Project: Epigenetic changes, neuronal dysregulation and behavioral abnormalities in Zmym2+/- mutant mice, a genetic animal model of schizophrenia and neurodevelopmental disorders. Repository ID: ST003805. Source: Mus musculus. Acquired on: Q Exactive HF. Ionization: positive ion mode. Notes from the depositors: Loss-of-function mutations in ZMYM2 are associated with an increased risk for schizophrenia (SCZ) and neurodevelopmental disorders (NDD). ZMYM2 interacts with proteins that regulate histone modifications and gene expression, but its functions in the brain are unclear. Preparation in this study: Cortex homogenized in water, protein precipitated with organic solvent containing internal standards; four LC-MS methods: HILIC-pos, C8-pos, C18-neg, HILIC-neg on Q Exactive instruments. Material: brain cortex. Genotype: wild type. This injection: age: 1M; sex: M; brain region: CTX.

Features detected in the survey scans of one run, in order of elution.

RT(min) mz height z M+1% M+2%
1.36 100.076 2.3e6 - - -
1.36 196.170 1.1e6 - - -
1.37 166.098 7.8e5 - - -
1.37 125.071 7.3e5 - - -
1.38 126.092 3.2e5 - - -
1.38 158.027 2.8e5 - - -
1.39 125.091 3.9e5 - - -
1.41 145.170 3.9e5 - - -
1.42 100.076 2.2e6 - - -
1.42 166.098 8.4e5 - - -
1.42 123.092 5.3e5 - - -
1.44 100.076 2.3e6 - - -
1.44 125.071 8.1e5 - - -
1.44 114.067 6.0e5 - - -
1.45 125.091 4.7e5 - - -
1.47 195.088 4.1e5 1 10 -
1.47 196.170 1.1e6 - - -
1.47 125.071 7.9e5 - - -
1.47 123.092 5.2e5 - - -
1.48 198.186 1.8e6 - - -
1.51 100.076 2.0e6 - - -
1.52 74.097 8.9e5 - - -
1.54 123.092 4.2e5 - - -
1.55 197.081 2.7e6 - - -
1.56 198.185 1.6e6 - - -
1.57 795.628 1.3e6 1 60 17
1.57 109.101 2.8e5 1 10 -
1.57 399.253 2.7e5 1 30 -
1.59 684.202 4.1e5 1 55 39
1.59 610.184 7.2e5 1 50 30
1.61 536.166 9.5e5 1 38 25
1.61 632.395 2.9e5 1 46 13
1.61 658.541 1.1e6 1 44 -
1.61 196.170 9.4e5 - - -
1.61 660.557 7.0e5 1 44 -
1.61 686.572 4.4e5 1 51 -
1.61 341.305 4.0e5 1 23 -
1.61 615.368 3.5e5 1 45 10
1.61 313.274 2.8e5 - - -
1.61 158.027 2.7e5 - - -
1.61 680.480 2.7e6 1 49 11
1.61 634.541 8.1e5 1 46 5
1.61 529.411 5.0e5 1 33 5
1.62 708.511 1.2e6 1 50 13
1.62 546.437 4.1e5 1 33 8
1.63 100.076 1.7e6 - - -
1.65 637.305 1.5e6 1 39 -
1.65 682.363 1.1e6 1 37 9
1.65 123.092 3.9e5 - - -
1.65 508.546 3.1e5 1 39 -
1.65 100.076 1.8e6 - - -
1.66 74.097 5.1e5 - - -
1.67 198.186 1.6e6 - - -
1.67 196.170 1.0e6 - - -
1.68 429.373 1.5e6 - - -
1.68 114.067 5.9e5 - - -
1.68 550.557 4.1e5 1 42 6
1.68 403.233 3.3e5 1 22 -
1.68 656.339 2.8e5 - - -
1.68 430.381 7.9e5 1 35 6
1.68 420.332 2.9e5 1 26 -
1.70 284.295 5.1e5 1 18 -
1.70 198.186 1.7e6 - - -
1.70 196.170 1.0e6 - - -
1.71 256.264 4.4e5 1 18 -
1.71 149.024 3.2e5 1 9 -
1.71 279.159 3.0e5 1 15 -
1.71 388.212 5.4e5 1 26 -
1.72 343.154 1.6e6 1 22 2
1.72 360.181 7.5e5 1 23 -
1.73 531.409 4.8e5 1 34 6
1.74 612.556 3.3e5 1 33 -
1.75 313.274 4.8e5 1 20 -
1.75 175.148 3.1e5 - - -
1.75 135.117 3.0e5 - - -
1.75 161.133 7.3e5 - - -
1.75 395.367 4.0e5 1 33 -
1.75 118.065 3.8e5 - - -
1.75 109.101 2.6e5 - - -
1.75 149.096 2.6e5 - - -
1.75 92.336 7.6e5 - - -
1.75 121.102 4.1e5 - - -
1.75 105.070 2.8e5 - - -
1.76 243.211 1.3e6 1 20 -
1.76 198.185 1.2e6 - - -
1.76 91.054 1.1e6 1 10 -
1.76 341.305 4.3e5 1 28 -
1.76 119.086 4.3e5 - - -
1.77 92.336 2.4e6 - - -
1.77 161.133 2.2e6 1 13 -
1.77 92.337 2.1e6 - - -
1.77 135.117 1.5e6 1 8 -
1.77 175.148 1.5e6 1 14 -
1.77 147.117 1.4e6 1 10 -
1.77 223.988 1.2e6 1 7 -
1.77 121.102 1.1e6 - - -
1.77 95.085 1.0e6 - - -
1.77 219.211 9.4e5 1 18 -
1.77 81.070 8.8e5 - - -
1.77 105.070 8.5e5 - - -
1.77 257.226 8.1e5 1 21 -
1.77 109.101 8.1e5 1 8 -
1.77 203.180 8.0e5 1 16 -
1.77 149.133 7.7e5 1 14 -
1.77 92.587 6.5e5 - - -
1.77 189.164 6.4e5 1 17 -
1.77 205.195 5.9e5 1 15 -
1.77 92.588 5.6e5 - - -
1.77 259.242 5.3e5 1 17 -
1.77 339.289 5.1e5 1 21 -
1.77 250.988 4.9e5 - - -
1.77 217.195 4.9e5 1 19 -
1.77 383.367 4.9e5 1 25 -
1.77 313.289 4.8e5 1 23 -
1.77 285.257 4.5e5 1 30 -
1.77 107.086 4.4e5 - - -
1.77 229.195 4.4e5 - - -
1.77 233.226 4.3e5 1 26 -
1.77 381.351 4.3e5 1 30 -
1.77 247.242 3.9e5 1 14 -
1.77 93.070 3.7e5 - - -
1.77 287.273 3.6e5 1 15 -
1.77 273.257 3.4e5 1 19 -
1.77 123.117 3.3e5 - - -
1.77 163.148 3.2e5 - - -
1.77 179.180 3.0e5 - - -
1.77 245.226 3.0e5 - - -
1.77 624.502 3.0e5 1 44 -
1.77 215.179 2.8e5 - - -
1.77 193.195 2.6e5 - - -
1.77 370.365 3.1e5 - - -
1.78 189.112 1.7e6 1 12 -
1.78 351.180 3.1e5 1 29 -
1.78 119.086 2.8e5 - - -
1.78 505.326 3.4e5 - - -
1.79 171.102 6.5e5 1 13 -
1.80 337.201 2.7e6 1 21 -
1.80 133.101 2.4e6 1 12 -
1.80 189.112 1.8e6 - - -
1.80 149.096 9.6e5 1 14 -
1.80 507.272 9.5e5 1 40 -
1.80 105.070 6.0e5 1 12 -
1.80 149.133 5.1e5 - - -
1.80 125.577 3.4e5 - - -
1.80 467.279 2.6e5 - - -
1.80 92.337 1.1e6 - - -
1.80 171.102 8.1e5 1 10 -
1.80 381.315 1.8e6 1 28 4
1.80 100.076 1.4e6 - - -
1.80 198.185 1.3e6 - - -
1.80 411.326 3.6e5 1 30 -
1.81 196.170 7.0e5 - - -
1.82 523.246 3.9e5 1 38 -
1.83 105.070 3.4e5 - - -
1.83 383.331 1.6e6 1 29 -
1.83 87.044 2.9e5 - - -
1.84 648.629 2.8e6 1 47 9
1.84 646.613 1.5e6 1 47 -
1.84 620.597 8.1e5 1 41 5
1.84 630.618 7.1e5 1 38 10
1.84 255.211 4.7e5 1 15 -
1.84 283.242 4.5e5 1 17 -
1.84 628.602 3.2e5 1 43 -
1.84 100.076 1.7e6 - - -
1.84 401.341 4.5e5 1 29 -
1.84 87.044 4.5e5 - - -
1.84 98.984 2.8e5 - - -
1.85 205.144 7.9e5 1 12 -
1.86 198.185 1.4e6 - - -
1.86 267.172 1.2e6 - - -
1.86 594.584 3.6e5 1 51 -
1.87 592.567 2.1e6 1 41 5
1.87 574.555 5.4e5 1 51 -
1.87 432.192 3.7e5 1 25 -
1.87 100.076 1.7e6 - - -
1.87 205.144 6.2e5 - - -
1.87 562.519 2.7e5 - - -
1.88 141.134 5.6e5 - - -
1.88 141.383 2.6e5 - - -
1.89 538.520 2.0e6 1 36 7
1.89 536.505 1.1e6 1 31 -
1.89 141.132 6.1e5 - - -
1.89 520.509 5.8e5 1 42 6
1.89 149.096 3.2e5 - - -
1.90 226.180 1.9e6 - - -
1.90 518.494 3.1e5 1 45 -
1.90 399.250 2.5e6 1 19 2
1.90 586.517 4.7e5 - - -
1.91 227.184 1.9e6 - - -
1.91 366.373 8.0e5 1 25 -
1.91 163.148 5.7e5 - - -
1.91 596.292 3.6e5 1 31 -
1.91 191.143 1.8e6 - - -
1.91 173.133 1.5e6 - - -
1.91 211.169 6.5e5 - - -
1.92 81.070 5.3e5 - - -
1.92 340.357 5.9e5 1 30 -
1.92 339.340 5.1e5 - - -
1.93 100.076 2.0e6 - - -
1.93 196.170 1.2e6 - - -
